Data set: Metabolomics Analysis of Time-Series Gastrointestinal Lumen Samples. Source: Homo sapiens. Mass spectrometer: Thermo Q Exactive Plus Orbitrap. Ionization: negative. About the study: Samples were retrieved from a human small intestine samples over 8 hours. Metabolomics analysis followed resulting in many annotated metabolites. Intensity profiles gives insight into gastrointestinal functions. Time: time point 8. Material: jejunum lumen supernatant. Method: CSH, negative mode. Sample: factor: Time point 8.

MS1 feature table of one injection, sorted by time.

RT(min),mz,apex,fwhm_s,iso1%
0.75,474.8765,3.2e5,2,-
0.75,434.8614,2.4e5,2,-
0.75,280.9296,2.2e5,2,-
0.75,178.9434,1.9e5,4,-
0.75,319.2258,1.6e5,2,-
0.76,313.2370,1.1e6,2,-
0.76,492.8867,2.4e5,2,-
0.76,304.2090,1.3e5,4,-
0.77,212.0546,3.0e5,25,-
0.77,139.0383,2.5e5,2,-
0.77,368.2450,1.6e5,2,-
0.78,396.9287,1.4e5,9,-
0.79,414.8855,1.4e5,13,-
0.80,135.0340,2.0e5,10,-
0.81,212.1330,9.2e5,2,12
0.81,140.9814,1.3e5,4,-
0.81,223.0186,1.3e5,2,-
0.82,114.9345,2.5e5,16,-
0.82,212.0990,2.1e5,3,-
0.82,398.0707,1.6e5,4,-
0.82,212.0430,1.4e5,5,-
0.84,116.9707,1.9e5,9,-
0.84,421.2236,1.8e5,3,-
0.84,135.0341,1.8e5,7,-
0.85,293.1777,4.2e5,3,-
0.86,374.8928,1.6e5,11,-
0.86,213.1324,1.3e5,13,-
0.87,269.2110,2.8e5,5,-
0.89,218.0050,1.3e5,13,-
0.89,429.2837,3.9e5,5,29
0.89,405.2395,3.6e5,6,-
0.89,407.2365,1.3e5,4,-
0.90,142.9771,4.7e5,48,-
0.90,571.2863,3.3e5,3,-
0.90,576.3277,1.5e5,4,-
0.90,212.0471,1.3e5,5,-
0.91,421.2343,1.8e5,3,-
0.92,526.3122,2.8e5,4,-
0.92,156.9957,1.7e5,7,-
0.92,379.2449,1.3e5,2,-
0.92,283.2630,1.3e5,4,-
0.93,314.2403,1.4e5,4,-
0.94,377.2288,2.1e5,4,-
0.94,254.9596,2.5e5,25,-
0.94,202.9858,1.4e5,6,-
0.95,331.2031,1.8e5,5,-
0.96,212.1330,9.5e5,3,-
0.96,313.2370,6.2e5,5,-
0.96,403.2238,4.2e5,5,36
0.96,427.2680,3.8e5,4,40
0.96,236.9149,1.8e5,17,-
0.97,212.0162,1.2e6,2,-
0.97,140.9815,1.2e5,8,-
0.97,144.9728,2.3e5,47,-
0.98,240.8693,1.9e5,6,-
0.98,597.3022,1.8e5,3,-
0.98,271.1691,1.5e5,4,-
0.99,580.8955,1.5e5,3,-
1.00,213.1356,1.5e5,12,-
1.00,520.8741,1.3e5,3,-
1.00,212.0170,1.2e6,2,-
1.00,124.9666,2.7e5,41,-
1.00,212.0955,2.6e5,14,-
1.00,200.9483,2.1e5,25,-
1.01,140.9995,6.9e5,18,-
1.01,201.9479,1.8e5,29,-
1.01,201.0240,1.3e5,2,-
1.02,202.9441,6.3e5,41,-
1.02,137.0257,2.9e5,18,-
1.02,211.2264,2.0e5,7,-
1.02,339.1982,7.4e5,7,21
1.02,483.2707,2.6e5,4,-
1.02,456.3339,2.6e5,4,-
1.02,538.3126,1.6e5,4,-
1.02,307.1934,1.4e5,2,-
1.02,238.8689,1.3e5,12,-
1.03,626.3448,2.1e5,5,-
1.03,713.3491,2.1e5,5,55
1.03,337.2039,1.8e5,5,-
1.04,212.0206,6.6e5,3,-
1.04,444.3097,2.2e5,4,-
1.04,292.9445,2.0e5,30,-
1.05,212.1286,1.2e6,4,-
1.05,738.3977,2.5e5,4,-
1.05,677.3726,2.3e5,4,51
1.05,480.3783,2.1e5,4,-
1.06,233.1533,8.0e5,3,17
1.06,204.9400,1.5e5,12,-
1.07,602.3440,6.8e5,5,31
1.07,737.3942,6.0e5,6,-
1.07,549.2810,2.1e5,4,-
1.07,573.3258,1.9e5,4,-
1.08,407.2551,1.2e6,6,29
1.08,299.2576,5.2e5,7,18
1.08,333.2270,3.7e5,4,-
1.08,135.0340,2.0e5,11,-
1.08,448.2983,1.2e5,2,-
1.08,431.2994,1.3e6,7,33
1.08,417.2840,1.8e5,5,-
1.09,423.2502,4.8e5,6,28
1.09,137.0257,3.0e5,4,-
1.10,469.2638,1.3e5,4,-
1.11,210.9302,6.2e5,38,-
1.11,226.1881,2.2e5,5,-
1.11,209.9330,1.5e5,8,-
1.11,212.1326,1.1e6,6,-
1.11,447.2944,3.4e5,7,-
1.11,187.0957,1.2e5,3,-
1.12,114.9345,1.9e5,7,-
1.12,221.1532,1.4e5,4,-
1.13,225.1845,1.2e6,4,-
1.13,540.3283,4.9e5,4,35
1.13,212.0513,2.5e5,12,-
1.14,137.0256,3.3e5,2,-
1.14,215.0030,2.9e5,24,-
1.14,415.2682,2.7e5,4,18
1.14,213.1846,2.3e5,8,-
1.14,141.9807,1.3e5,7,-
1.14,213.1321,1.3e5,5,-
1.14,175.9516,1.2e5,3,-
1.15,369.2626,5.7e5,6,20
1.15,155.9452,3.1e5,38,-
1.15,250.1436,2.1e5,4,-
1.15,713.3501,1.5e5,2,-
1.16,212.0155,1.3e6,5,9
1.16,464.2759,4.9e5,4,28
1.16,211.1325,1.4e5,3,-
1.16,135.0341,2.1e5,11,-
1.16,660.3480,1.4e5,3,-
1.17,564.3281,3.8e5,4,-
1.17,415.2237,1.3e5,4,-
1.18,476.2759,8.6e5,4,29
1.18,281.2472,4.6e5,6,13
1.19,212.0547,3.2e5,20,-
1.19,427.2678,2.8e5,5,-
1.19,263.2003,2.5e5,4,-
1.19,171.1374,1.6e5,4,-
1.20,614.3284,1.4e5,3,-
1.21,298.2454,6.0e5,5,8
1.21,391.2238,2.4e5,4,-
1.22,139.0053,3.1e5,16,-
1.23,114.9345,1.7e5,13,-
1.23,285.1847,2.4e5,3,-
1.24,473.2803,2.7e5,4,-
1.25,310.9007,2.3e5,37,-
1.25,435.2399,2.3e5,4,-
1.25,208.9332,1.3e6,50,-
1.25,437.3479,1.6e5,3,-
1.26,497.2864,6.2e5,5,24
1.26,232.9780,4.8e5,33,-
1.26,566.3440,1.6e5,3,-
1.26,148.1114,1.4e5,15,-
1.27,173.9558,4.6e5,38,11
1.27,369.2389,3.9e5,28,22
1.27,321.2090,3.6e5,5,-
1.27,604.3596,3.5e5,4,-
1.27,546.2791,2.5e5,4,22
1.27,212.1023,1.4e5,6,-
1.27,178.9435,1.3e5,2,-
1.28,212.0475,1.6e5,11,-
1.28,299.2002,1.4e5,5,-
1.29,540.3281,2.9e5,4,32
1.29,137.0257,2.7e5,2,-
1.29,351.2194,1.5e5,4,-
1.31,367.2422,8.7e5,34,27
1.31,567.3331,5.4e5,5,40
1.31,286.9105,5.4e5,37,-
1.31,452.2763,2.9e5,4,-
1.31,645.3106,1.6e5,2,-
1.31,417.2393,1.4e5,2,-
1.31,262.0197,1.3e5,18,-
1.31,171.1374,1.5e5,4,-
1.33,374.8928,1.7e5,7,-
1.34,135.0341,2.1e5,7,-
1.34,396.9289,1.4e5,6,-
1.35,212.0201,7.1e5,3,-
1.36,212.1273,1.0e6,7,-
1.36,427.2679,1.9e5,5,-
1.36,604.3600,1.9e5,3,-
1.36,220.0188,1.3e5,4,-
1.37,213.0185,1.3e5,5,-
1.37,473.1647,4.4e5,2,-
1.37,381.2029,4.4e5,3,23
1.37,281.2472,2.8e5,6,-
1.37,383.2186,2.1e5,2,-
1.37,319.2261,2.1e5,4,-
1.38,489.2753,7.8e5,6,37
1.38,575.3413,5.2e5,3,38
1.38,551.2970,5.0e5,2,32
1.38,137.0257,3.0e5,4,-
1.38,407.2550,2.5e5,2,-
1.38,166.0312,2.3e5,10,-
1.38,475.1804,2.2e5,2,-
1.38,631.4739,2.0e5,4,-
1.39,212.0175,1.3e6,12,10
1.39,205.1582,9.8e5,4,20
1.39,135.0342,3.1e5,8,-
1.39,313.2160,2.4e5,4,-
1.39,397.2031,2.0e5,3,-
1.39,515.3202,1.6e5,2,-
1.40,431.2993,4.5e5,7,29
1.40,530.2993,3.6e5,5,-
1.40,385.2577,3.1e5,2,-
1.40,556.3240,2.4e5,6,-
1.40,622.3311,2.3e5,4,-
1.40,283.2626,1.3e5,5,-
1.41,1049.6748,1.2e6,3,69
1.41,212.0201,8.5e5,2,-
1.41,138.5857,8.2e5,4,-
1.41,636.3468,6.5e5,5,37
1.41,739.4090,2.0e5,4,-
1.41,1035.6573,1.6e5,2,-
1.42,537.3286,8.4e5,4,39
1.42,157.1216,5.3e5,4,-
1.42,138.5892,4.3e5,4,-
1.42,138.8366,2.3e5,4,-
1.42,143.1060,1.7e5,14,-
1.43,171.1010,1.3e6,4,-
1.43,212.0956,1.9e5,17,-
1.43,425.2195,1.8e5,3,-
1.43,947.6077,1.7e5,2,-
1.44,212.0580,5.5e5,43,-
1.44,293.1742,5.0e5,7,-
1.44,377.2707,3.8e5,9,-
1.44,471.3306,2.5e5,3,-
1.45,772.5469,1.3e6,2,40
1.45,140.9996,8.3e5,42,-
1.45,524.2970,6.8e5,7,24
1.45,462.2660,6.2e5,3,-
1.45,421.2017,5.4e5,4,-
1.45,478.2912,5.3e5,3,-
1.45,184.0418,3.7e5,32,-
1.46,358.1495,2.4e5,7,-
1.46,141.0120,1.3e5,10,-
1.46,278.4906,3.6e5,3,-
1.46,275.9496,3.4e5,2,-
1.47,451.1805,1.1e6,4,30
1.47,345.2026,9.5e5,4,26
1.47,609.4888,8.3e5,3,42
1.47,335.1745,5.4e5,3,-
1.47,278.3032,4.5e5,3,-
1.47,343.2245,3.4e5,4,-
1.47,435.2042,2.7e5,3,-
1.48,313.1925,4.4e5,3,-
1.48,441.2213,3.9e5,3,-
1.48,323.2213,2.8e5,3,-
1.48,361.1979,2.4e5,3,-
1.48,341.2284,1.4e5,4,-
1.48,137.0257,3.6e5,4,-
1.50,335.0758,6.2e5,9,-
1.50,142.9771,3.7e5,5,-
1.50,551.2972,2.8e5,3,-
1.50,385.2579,2.6e5,2,-
1.51,575.3412,3.1e5,3,-
1.51,325.1831,2.4e5,6,-
1.51,254.9598,2.4e5,4,-
1.51,309.2032,2.0e5,2,-
1.51,178.9434,1.8e5,5,-
1.52,208.9332,1.1e6,7,-
1.52,215.0031,2.4e5,8,-
1.52,233.9225,1.8e5,3,-
1.52,144.9728,1.5e5,8,-
1.53,232.9232,9.7e5,12,-
1.53,253.2161,8.4e5,4,23
1.53,157.1216,7.3e5,5,14
1.53,210.9302,5.2e5,7,-
1.53,202.9441,3.6e5,8,-
1.53,607.3833,2.8e5,4,39
1.53,288.9076,2.2e5,5,-
1.53,212.0992,1.9e5,10,-
1.53,200.9483,1.3e5,6,-
1.54,286.9104,4.4e5,6,-
1.54,137.0257,3.7e5,4,-
1.54,124.9666,2.2e5,6,-
1.54,292.8901,1.9e5,5,-
1.55,173.9558,4.2e5,11,10
1.55,232.9780,3.7e5,11,-
1.55,395.2185,3.0e5,4,38
1.55,116.9268,1.7e5,9,-
1.55,262.0198,1.6e5,6,-
1.55,511.3017,1.5e5,4,-
1.55,141.9808,1.3e5,10,-
1.55,212.0205,7.4e5,2,-
1.55,428.3149,6.0e5,3,25
1.55,212.0581,5.9e5,26,-
1.55,212.9258,2.7e5,11,-
1.55,211.2259,2.2e5,5,-
1.55,220.0187,1.4e5,7,-
1.55,739.4094,1.3e5,3,-
1.56,409.2033,8.3e5,3,34
1.56,327.2888,4.3e5,4,-
1.56,155.9452,2.8e5,10,-
1.56,648.3468,1.8e5,2,-
1.56,218.0050,1.5e5,7,-
1.56,563.3437,1.3e5,3,-
1.56,240.8690,1.3e5,7,-
1.57,566.3437,1.0e6,4,29
1.57,331.2657,6.9e5,7,20
1.57,662.3627,3.0e5,4,40
1.57,506.3223,2.8e5,3,-
1.57,487.1803,2.6e5,3,-
1.57,556.3150,2.4e5,2,-
1.57,361.2497,1.8e5,3,-
1.57,508.3020,1.8e5,2,-
1.58,142.9771,4.2e5,5,-
1.58,469.2637,1.2e5,5,-
1.58,501.1961,4.1e5,3,37
1.59,363.2082,4.9e5,3,-
1.59,409.2340,4.8e5,4,32
1.59,423.2189,3.3e5,3,-
1.59,283.2415,2.3e5,4,-
1.59,560.2944,1.9e5,5,-
1.59,281.2474,1.5e5,5,-
1.59,365.2048,1.3e5,2,-
1.59,659.5045,1.2e5,2,-
1.60,135.0341,2.1e5,15,-
1.61,212.1322,1.2e6,4,11
1.61,425.2144,4.8e5,3,28
1.61,213.0207,1.3e5,7,-
1.61,679.4913,3.4e5,2,-
1.61,394.3307,1.8e5,3,-
1.61,114.9345,1.6e5,13,-
1.61,463.3263,1.5e5,13,-
1.62,139.0053,3.6e5,10,-
1.62,126.9995,3.3e5,12,-
1.62,417.2606,3.2e5,3,-
1.62,142.0185,2.7e5,9,-
1.62,373.2576,2.5e5,3,-
1.62,212.0955,2.2e5,10,-
1.62,396.9287,1.3e5,4,-
1.63,261.1332,7.1e5,3,-
1.63,377.2711,4.9e5,6,15
1.63,314.9264,3.1e5,5,-
1.63,394.2578,3.0e5,3,21
1.63,234.9742,2.6e5,5,-
1.63,358.1494,2.3e5,11,-
1.63,311.1671,2.3e5,3,-
1.63,259.2055,1.7e5,3,-
1.63,202.9858,1.6e5,5,-
1.63,292.9446,1.5e5,4,-
1.64,265.2160,1.0e6,4,-
1.64,299.0047,1.5e5,3,-
1.64,310.9007,1.5e5,5,-
1.64,374.8928,1.4e5,5,-
1.64,414.8852,1.3e5,4,-
1.64,174.9521,7.7e5,27,-
1.64,254.9596,1.9e5,5,-
1.65,159.9739,1.3e5,6,-
1.66,436.2811,9.4e5,4,17
1.66,435.2731,2.6e5,3,-
1.67,427.1803,7.5e5,6,20
1.67,409.2032,6.5e5,3,-
1.67,438.2661,4.2e5,4,-
1.67,461.2766,4.1e5,2,-
1.67,156.9417,3.2e5,13,-
1.67,286.9105,2.3e5,3,-
1.67,322.2066,2.2e5,5,-
1.67,568.3596,7.4e5,7,42
1.67,341.2678,5.3e5,4,-
1.67,311.1746,4.4e5,3,-
1.67,485.3209,3.3e5,2,-
1.67,397.2013,3.1e5,3,-
1.67,319.2241,1.4e5,5,-
1.67,395.2181,1.3e5,2,-
1.68,585.4895,7.0e5,5,42
1.68,411.2038,4.6e5,4,-
1.68,137.0258,3.8e5,8,-
1.69,299.2209,8.6e5,3,-
1.69,417.2217,7.4e5,5,-
1.69,254.3285,4.1e5,3,-
1.69,252.1106,3.7e5,2,-
1.69,611.4245,3.6e5,3,-
1.69,337.1984,2.7e5,4,-
1.70,392.2899,8.5e5,55,-
1.70,489.2755,5.4e5,4,22
1.70,317.2289,3.3e5,3,-
1.70,391.2501,3.3e5,3,-
1.70,212.0923,3.9e5,14,-
1.70,375.2110,1.6e5,5,-
1.70,293.2087,1.4e5,5,-
1.71,212.0192,1.3e6,5,-
1.71,293.1745,3.8e5,17,-
1.72,139.0053,3.7e5,4,-
1.72,156.9957,2.8e5,3,-
1.72,399.2735,2.7e5,1,-
1.72,279.2317,4.6e5,3,-
1.72,212.0531,3.1e5,5,-
1.72,212.9258,2.7e5,5,-
1.73,394.2583,3.0e5,2,-
1.74,397.2026,2.0e5,3,-
1.74,213.0195,1.5e5,3,-
1.75,261.1332,7.0e5,6,19
1.75,368.2454,3.5e5,11,-
1.75,124.9666,2.1e5,5,-
1.75,606.3751,1.5e5,2,-
1.75,242.2192,1.5e5,4,-
1.76,173.9558,3.7e5,10,-
1.76,155.9452,2.4e5,4,-
1.76,650.3631,2.1e5,3,-
1.76,288.9075,1.8e5,4,-
